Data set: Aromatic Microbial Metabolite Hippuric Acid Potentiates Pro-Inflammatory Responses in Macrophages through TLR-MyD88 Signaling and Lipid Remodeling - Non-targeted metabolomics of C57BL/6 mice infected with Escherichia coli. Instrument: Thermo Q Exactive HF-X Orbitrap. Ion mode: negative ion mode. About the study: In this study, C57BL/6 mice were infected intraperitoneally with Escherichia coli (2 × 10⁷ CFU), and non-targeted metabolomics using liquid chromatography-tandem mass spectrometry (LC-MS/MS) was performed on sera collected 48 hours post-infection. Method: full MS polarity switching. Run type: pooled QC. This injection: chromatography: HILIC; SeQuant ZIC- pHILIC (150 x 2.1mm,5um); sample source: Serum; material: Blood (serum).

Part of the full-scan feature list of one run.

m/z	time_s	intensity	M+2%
412.8543	947	2.4e5	-
471.8218	947	2.3e5	-
524.8042	947	2.1e5	-
570.7954	947	2.1e5	-
399.8490	949	1.0e6	-
346.8668	949	8.5e5	-
388.8582	949	7.4e5	-
335.8760	949	6.3e5	-
467.8224	949	4.5e5	-
456.8312	949	4.5e5	-
531.7955	949	3.9e5	-
478.8128	949	3.8e5	-
584.7778	949	3.3e5	-
366.8631	949	3.2e5	-
520.8046	949	2.6e5	-
588.7775	949	2.0e5	-
452.8314	950	1.0e6	-
505.8135	950	7.4e5	-
419.8455	950	7.3e5	-
472.8276	950	7.2e5	-
578.7919	950	2.7e5	-
657.7564	950	2.4e5	-
172.9579	950	2.3e5	-
218.9206	951	2.1e6	-
558.7960	951	9.3e5	-
525.8099	951	6.3e5	-
611.7784	951	5.0e5	-
631.7747	951	4.5e5	-
600.7880	951	3.5e5	-
684.7568	951	2.9e5	-
717.7431	951	2.8e5	-
91.0220	952	2.6e6	-
78.9590	952	1.0e6	-
664.7611	952	5.7e5	-
770.7255	952	3.5e5	-
647.4400	952	2.7e5	-
612.1181	952	2.3e5	-
84.0091	953	3.8e6	-
145.9834	953	1.8e6	-
691.7615	953	8.2e5	-
